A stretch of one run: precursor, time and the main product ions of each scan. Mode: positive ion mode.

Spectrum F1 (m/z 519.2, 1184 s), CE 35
dominant:
260.1, 421.8
minor:
420.8
trace:
242.2

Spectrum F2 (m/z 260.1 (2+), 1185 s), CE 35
dominant:
98.1
minor:
242.1
trace:
99.1, 140.2, 243.1

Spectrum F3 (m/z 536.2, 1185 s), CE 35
dominant:
428.9
major:
277.2, 519.1, 405.9, 396.9, 392.7
minor:
407.1, 418.2, 501.1, 290.4

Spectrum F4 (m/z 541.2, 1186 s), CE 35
dominant:
282.1
minor:
409.7
trace:
410.7, 408.8

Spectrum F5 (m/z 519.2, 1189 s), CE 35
dominant:
421.7, 260.0
minor:
420.8
trace:
242.2

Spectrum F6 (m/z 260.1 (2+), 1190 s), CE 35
dominant:
98.1
minor:
242.1
trace:
99.0, 243.2, 140.1

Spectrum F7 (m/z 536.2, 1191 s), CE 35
dominant:
274.2, 517.2, 503.2, 516.5
major:
399.0, 403.9, 512.3, 519.2, 402.0, 466.3

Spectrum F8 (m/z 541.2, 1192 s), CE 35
dominant:
282.1
minor:
409.8
trace:
410.7, 408.9

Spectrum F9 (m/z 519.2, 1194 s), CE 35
dominant:
260.0, 421.8
minor:
420.8

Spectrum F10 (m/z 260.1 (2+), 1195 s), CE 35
dominant:
98.0
minor:
242.1
trace:
99.0, 243.0, 140.1

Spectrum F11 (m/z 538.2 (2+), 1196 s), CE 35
dominant:
408.5
trace:
279.2

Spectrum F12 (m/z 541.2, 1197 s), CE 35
dominant:
282.1
minor:
409.7
trace:
410.6, 408.9

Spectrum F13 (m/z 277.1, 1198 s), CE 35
dominant:
98.1, 260.1
trace:
261.1, 99.1, 180.1

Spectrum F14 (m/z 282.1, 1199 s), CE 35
dominant:
185.1, 232.4
major:
223.4
minor:
213.2, 231.1, 86.2, 233.2
trace:
163.3, 265.2, 144.3

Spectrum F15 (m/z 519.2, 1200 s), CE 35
dominant:
260.0, 421.8
minor:
420.9, 389.9
trace:
388.8, 357.3, 388.0, 242.3, 356.7, 502.3

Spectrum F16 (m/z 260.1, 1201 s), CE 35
dominant:
98.0
minor:
242.1
trace:
99.0, 140.1, 243.1

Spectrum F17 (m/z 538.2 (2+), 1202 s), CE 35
dominant:
408.5
trace:
279.3

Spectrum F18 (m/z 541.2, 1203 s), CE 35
dominant:
282.1
trace:
409.8, 409.1, 410.7

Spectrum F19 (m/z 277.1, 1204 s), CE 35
dominant:
98.0, 260.1
trace:
261.2, 237.0, 99.0, 180.1

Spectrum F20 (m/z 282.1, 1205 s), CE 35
dominant:
185.0
major:
232.3, 234.6, 249.0, 250.1, 200.8
minor:
233.3, 163.0, 208.7, 265.4

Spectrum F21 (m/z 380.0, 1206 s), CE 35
dominant:
312.0
major:
311.0
minor:
310.0, 313.1

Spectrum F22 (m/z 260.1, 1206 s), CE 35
dominant:
98.1
major:
242.1
trace:
99.1, 243.1, 140.1

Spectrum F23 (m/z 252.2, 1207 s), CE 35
dominant:
207.1
trace:
208.1, 231.5, 230.6, 204.1, 175.1, 232.4, 236.1

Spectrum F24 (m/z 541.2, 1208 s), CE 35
dominant:
282.1
trace:
491.4, 510.1, 410.3, 526.1, 509.5, 525.4, 498.3, 482.2, 497.7

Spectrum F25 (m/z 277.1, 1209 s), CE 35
dominant:
98.1, 260.1
trace:
237.0, 261.2, 99.1

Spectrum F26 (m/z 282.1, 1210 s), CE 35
dominant:
233.0, 230.9, 240.0, 241.3, 185.1, 265.2, 118.9
major:
242.2, 263.1, 270.7

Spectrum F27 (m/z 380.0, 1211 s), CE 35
dominant:
311.9
major:
311.0
minor:
310.0, 313.0

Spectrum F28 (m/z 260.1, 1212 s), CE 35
dominant:
98.0
major:
242.1
trace:
99.1, 140.1, 243.2, 122.2

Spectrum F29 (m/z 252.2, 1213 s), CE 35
dominant:
207.0
major:
231.6
minor:
230.7, 208.1
trace:
232.2, 175.0, 240.3, 239.3, 174.1, 173.1

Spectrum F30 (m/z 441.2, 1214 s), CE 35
dominant:
324.8
minor:
423.6, 424.2, 262.1
trace:
163.1, 361.2, 288.8, 270.9, 145.0, 406.2

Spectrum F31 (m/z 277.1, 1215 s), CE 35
dominant:
98.1, 260.1
minor:
237.0
trace:
259.5, 261.1, 99.1, 180.0, 235.2, 236.1, 231.7

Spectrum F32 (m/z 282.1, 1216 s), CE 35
dominant:
239.8, 242.0, 240.8
major:
231.7, 265.1, 185.2, 119.0, 200.8, 232.5, 260.9

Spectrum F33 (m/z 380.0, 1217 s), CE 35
dominant:
311.9
major:
311.0
minor:
310.0, 312.9

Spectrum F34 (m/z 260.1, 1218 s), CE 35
dominant:
98.0
major:
242.1
trace:
99.1, 140.0, 243.1

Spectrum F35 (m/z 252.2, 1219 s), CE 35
dominant:
207.0
major:
231.6
minor:
208.0, 230.7
trace:
175.0, 204.2, 240.1, 233.0, 173.1, 235.0

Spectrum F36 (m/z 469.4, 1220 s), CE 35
dominant:
349.1
minor:
451.0, 421.9, 235.2, 450.2, 368.9, 373.0, 311.0, 425.1, 340.5

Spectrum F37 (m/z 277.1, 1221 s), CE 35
dominant:
98.1, 260.0
minor:
237.0
trace:
261.2, 235.9, 99.2, 233.1

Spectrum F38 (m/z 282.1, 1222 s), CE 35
dominant:
240.0, 261.0
major:
232.5, 249.0, 241.1, 200.9
minor:
265.2, 185.0, 264.2, 246.4

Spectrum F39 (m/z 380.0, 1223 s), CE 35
dominant:
311.9
major:
311.0
minor:
309.9, 312.9

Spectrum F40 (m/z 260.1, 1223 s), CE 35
dominant:
98.0
minor:
242.1
trace:
99.0, 140.2, 243.1

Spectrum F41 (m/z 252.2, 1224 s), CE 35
dominant:
207.1
trace:
208.2, 231.7, 230.8, 175.1, 173.1, 174.3, 210.9, 195.2, 235.1

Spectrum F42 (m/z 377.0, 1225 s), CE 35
dominant:
308.0, 309.9
minor:
309.1

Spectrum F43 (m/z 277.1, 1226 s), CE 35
dominant:
260.1, 98.0
minor:
237.1
trace:
261.2, 236.0, 99.0, 234.7, 163.0, 255.9

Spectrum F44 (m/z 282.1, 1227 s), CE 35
dominant:
239.9, 261.2
major:
241.0, 265.2, 118.1, 249.0, 119.0, 233.1, 264.6, 225.1

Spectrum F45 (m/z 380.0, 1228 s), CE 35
dominant:
312.0
major:
311.0
minor:
309.9, 313.0
trace:
138.1

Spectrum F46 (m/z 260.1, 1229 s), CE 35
dominant:
98.0
major:
242.1
trace:
99.0, 243.2, 140.1, 122.2

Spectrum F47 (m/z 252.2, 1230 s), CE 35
dominant:
207.1
trace:
208.1, 231.5, 175.1, 195.1, 232.1, 211.0

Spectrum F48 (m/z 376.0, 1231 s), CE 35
dominant:
307.9
minor:
308.9

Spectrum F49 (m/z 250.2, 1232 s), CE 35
dominant:
173.0
major:
115.0
minor:
174.0
trace:
117.1, 175.0, 230.9, 101.0, 115.9, 133.0

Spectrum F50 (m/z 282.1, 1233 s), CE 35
dominant:
240.1, 263.2
major:
232.9, 241.0, 185.1, 265.1, 86.1, 230.8, 264.3, 207.2

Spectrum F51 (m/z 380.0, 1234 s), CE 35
dominant:
311.9
major:
310.9
minor:
310.0, 312.9
trace:
138.1

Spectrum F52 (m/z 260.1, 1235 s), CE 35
dominant:
98.0
major:
242.2
trace:
99.1, 140.1, 243.2, 122.1

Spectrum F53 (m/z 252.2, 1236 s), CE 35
dominant:
207.0
trace:
208.2, 231.7, 175.2, 174.2, 173.0

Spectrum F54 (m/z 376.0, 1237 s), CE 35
dominant:
308.0
minor:
309.0

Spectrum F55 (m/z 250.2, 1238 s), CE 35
dominant:
173.0
major:
115.0
minor:
117.0, 174.1
trace:
175.1, 230.9, 101.0, 116.0, 133.0

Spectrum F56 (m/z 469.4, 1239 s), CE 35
dominant:
338.8
major:
235.3, 424.1, 450.1, 349.1, 425.0, 451.0, 427.9, 360.1, 337.7

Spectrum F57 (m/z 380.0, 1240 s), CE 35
dominant:
312.0
major:
311.0
minor:
310.0, 313.0

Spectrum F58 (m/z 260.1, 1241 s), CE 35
dominant:
98.0
minor:
242.1
trace:
140.1, 99.0, 243.1, 122.1

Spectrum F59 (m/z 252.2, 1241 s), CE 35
dominant:
207.1
minor:
208.1
trace:
175.2, 204.2, 230.3, 195.1

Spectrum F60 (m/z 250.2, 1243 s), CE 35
dominant:
173.0
major:
115.0
minor:
117.0, 174.1
trace:
175.0, 101.1, 231.0, 116.2, 133.0

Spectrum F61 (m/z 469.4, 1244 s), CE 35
dominant:
451.2, 423.1, 450.3
major:
429.1, 425.1, 235.2, 427.1, 306.1, 338.4, 349.1

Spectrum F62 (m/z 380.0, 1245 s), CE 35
dominant:
312.0
major:
311.0
minor:
310.0, 313.0

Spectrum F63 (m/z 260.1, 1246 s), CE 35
dominant:
98.1
major:
242.2
trace:
140.2, 99.0, 243.2, 122.0, 210.4

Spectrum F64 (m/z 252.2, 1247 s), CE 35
dominant:
207.1
minor:
208.2
trace:
175.1, 195.1, 173.0, 210.9, 231.8

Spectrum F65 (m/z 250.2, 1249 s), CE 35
dominant:
173.0
minor:
115.0, 174.0, 117.0
trace:
175.1, 101.1, 231.0, 116.1, 133.0

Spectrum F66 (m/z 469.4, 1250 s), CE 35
dominant:
450.1, 424.1, 451.2
major:
423.1, 337.2, 371.2, 427.1, 340.4, 348.9, 235.2

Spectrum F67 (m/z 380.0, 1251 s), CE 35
dominant:
311.9
major:
311.0
minor:
309.9, 312.9

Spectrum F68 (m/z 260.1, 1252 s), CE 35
dominant:
98.1
major:
242.1
trace:
99.1, 140.1, 243.2, 184.8, 238.7, 122.2

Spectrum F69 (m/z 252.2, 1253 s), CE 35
dominant:
207.0
major:
231.7
minor:
208.1
trace:
175.1, 174.1, 211.0, 204.2, 173.1, 195.2, 235.1

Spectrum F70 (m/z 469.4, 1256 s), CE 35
dominant:
449.9, 424.1, 331.1, 235.2, 369.0
major:
432.0, 349.1, 351.0, 451.0, 426.7

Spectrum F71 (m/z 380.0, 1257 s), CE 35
dominant:
312.0
major:
310.9
minor:
309.9, 313.0

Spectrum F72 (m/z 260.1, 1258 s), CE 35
dominant:
98.0
major:
242.1
trace:
140.1, 99.1, 238.5, 243.1, 239.3, 122.2, 229.7

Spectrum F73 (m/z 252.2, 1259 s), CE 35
dominant:
207.1, 231.6
trace:
208.2, 175.1, 240.1, 235.1, 211.1, 230.7, 174.2

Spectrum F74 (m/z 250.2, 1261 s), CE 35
dominant:
173.0
major:
115.0
minor:
174.0, 117.1
trace:
175.0, 230.9, 101.1, 133.0

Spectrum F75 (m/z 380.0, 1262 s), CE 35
dominant:
311.9
major:
311.0, 310.0
minor:
312.9

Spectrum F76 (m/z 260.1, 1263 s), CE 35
dominant:
98.0
major:
242.1
minor:
238.6
trace:
140.1, 99.0, 243.1, 239.5, 122.1, 229.6, 247.4

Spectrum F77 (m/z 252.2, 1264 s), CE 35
dominant:
207.0
minor:
231.7
trace:
208.1, 175.1, 195.1, 235.1, 174.1, 196.9, 230.7, 211.2

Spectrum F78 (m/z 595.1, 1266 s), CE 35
dominant:
443.0
major:
425.0, 291.1, 287.0
minor:
317.0, 427.1, 305.0, 444.0, 275.0, 426.1

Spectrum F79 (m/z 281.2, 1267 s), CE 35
dominant:
119.2
major:
118.5, 101.0
minor:
239.0, 249.0, 185.1, 83.1
trace:
262.9, 239.9, 207.2

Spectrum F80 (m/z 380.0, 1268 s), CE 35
dominant:
312.0
major:
311.0
minor:
310.0
trace:
313.0

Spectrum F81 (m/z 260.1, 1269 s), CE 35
dominant:
98.0
major:
242.1
trace:
140.0, 99.0, 243.2, 122.2, 238.6, 185.0

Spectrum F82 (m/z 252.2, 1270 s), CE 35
dominant:
207.1
trace:
208.2, 175.1, 235.2, 231.7, 195.0

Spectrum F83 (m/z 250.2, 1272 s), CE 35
dominant:
173.0
major:
115.0
minor:
117.0, 174.0
trace:
175.0, 101.0, 231.1, 116.0

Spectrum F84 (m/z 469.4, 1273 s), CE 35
dominant:
450.0, 235.3, 426.6, 451.1
major:
421.9, 297.2, 452.3, 359.9, 424.2, 387.8

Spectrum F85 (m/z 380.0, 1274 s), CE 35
dominant:
312.0
major:
311.0
minor:
310.0, 312.9

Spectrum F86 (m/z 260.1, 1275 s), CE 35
dominant:
98.0
major:
242.1
trace:
99.0, 140.1, 243.1, 184.8, 122.1

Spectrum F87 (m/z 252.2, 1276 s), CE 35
dominant:
207.0
trace:
208.1, 175.0, 210.9

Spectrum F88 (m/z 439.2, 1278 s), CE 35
dominant:
421.8
major:
260.1, 393.0
minor:
419.9
trace:
420.7, 324.9, 394.1, 242.2, 291.0, 259.1

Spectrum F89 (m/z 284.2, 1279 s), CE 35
dominant:
239.1
trace:
240.3

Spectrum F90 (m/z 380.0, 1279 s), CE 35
dominant:
311.9
major:
311.0
minor:
309.9, 313.0
trace:
354.2, 138.2

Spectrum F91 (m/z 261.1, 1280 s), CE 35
dominant:
98.0
major:
242.1
minor:
261.1, 243.2
trace:
140.1, 99.0, 224.1, 145.1

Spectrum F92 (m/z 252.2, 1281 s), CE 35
dominant:
207.1
minor:
208.2
trace:
88.0, 89.0, 175.0, 174.2, 173.3, 211.0, 195.2, 117.2

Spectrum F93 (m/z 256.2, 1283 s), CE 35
dominant:
239.1
trace:
240.3

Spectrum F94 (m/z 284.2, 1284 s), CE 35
dominant:
239.1
trace:
240.1

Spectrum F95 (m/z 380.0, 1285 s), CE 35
dominant:
311.9
major:
311.0
minor:
309.9, 312.9
trace:
354.1

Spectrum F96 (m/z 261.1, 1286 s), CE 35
dominant:
98.0
major:
261.2, 243.1, 242.2
minor:
140.1, 99.0
trace:
244.0, 122.2, 224.3

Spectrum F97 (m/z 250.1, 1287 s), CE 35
dominant:
173.0
major:
88.0, 115.0
minor:
117.0
trace:
173.9, 175.0, 231.0, 101.0

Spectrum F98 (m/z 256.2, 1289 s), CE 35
dominant:
239.1
trace:
240.2

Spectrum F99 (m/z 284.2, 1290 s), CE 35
dominant:
239.1
trace:
240.1

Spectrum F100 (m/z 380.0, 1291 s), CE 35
dominant:
312.0
major:
311.1
minor:
309.9, 313.0

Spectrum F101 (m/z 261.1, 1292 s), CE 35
dominant:
98.1, 261.1
major:
243.2, 242.1
trace:
140.0, 99.1, 97.5, 99.9, 206.7, 244.1

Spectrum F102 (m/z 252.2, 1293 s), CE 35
dominant:
207.1
minor:
88.1, 89.1, 208.2
trace:
175.0, 195.1, 231.7, 211.0, 235.1, 174.1

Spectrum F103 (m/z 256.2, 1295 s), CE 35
dominant:
239.1
trace:
240.3

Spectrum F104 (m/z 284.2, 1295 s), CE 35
dominant:
239.2
trace:
240.1

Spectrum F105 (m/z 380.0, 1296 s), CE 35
dominant:
312.0
major:
311.0
minor:
310.0, 313.0

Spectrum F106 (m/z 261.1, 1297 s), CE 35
dominant:
98.1
major:
261.2
minor:
242.2, 243.3
trace:
140.1, 99.0, 122.1, 226.3, 252.3, 205.9

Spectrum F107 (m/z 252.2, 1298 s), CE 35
dominant:
207.0
trace:
175.1, 231.6, 208.2, 88.1, 235.0, 211.1, 242.3, 89.1, 174.2

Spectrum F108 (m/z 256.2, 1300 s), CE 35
dominant:
239.1
trace:
240.2

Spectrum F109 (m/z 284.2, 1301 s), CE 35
dominant:
239.1
trace:
240.1

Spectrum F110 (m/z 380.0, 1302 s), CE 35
dominant:
311.9
major:
310.9
minor:
309.9, 312.9

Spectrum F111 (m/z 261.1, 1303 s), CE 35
dominant:
98.1, 261.2
minor:
242.1, 243.1
trace:
99.1, 140.2, 122.1, 204.2, 215.0, 248.4

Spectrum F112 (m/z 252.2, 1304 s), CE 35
dominant:
207.1
minor:
208.1
trace:
175.0, 195.2, 231.8, 242.8, 173.0, 235.2, 117.1, 211.1

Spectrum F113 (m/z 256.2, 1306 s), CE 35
dominant:
239.1

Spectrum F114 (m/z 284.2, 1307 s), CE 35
dominant:
239.1
trace:
240.2

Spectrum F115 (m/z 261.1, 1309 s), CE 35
dominant:
98.0, 261.2
major:
242.1
minor:
140.1, 243.2
trace:
99.0, 122.1, 223.9, 217.1, 144.0

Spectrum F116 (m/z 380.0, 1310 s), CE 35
dominant:
312.0
major:
311.0
minor:
310.0, 313.1

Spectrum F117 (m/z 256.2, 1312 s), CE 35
dominant:
239.1
trace:
240.2

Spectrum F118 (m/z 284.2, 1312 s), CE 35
dominant:
239.1
trace:
240.1

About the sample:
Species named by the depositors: Lotus japonicus
Instrument: LTQ-FT (Thermo Fisher Scientific)
Run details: organism: Lotus japonicus; ecotype: MG-20; tissue: flower
Dataset: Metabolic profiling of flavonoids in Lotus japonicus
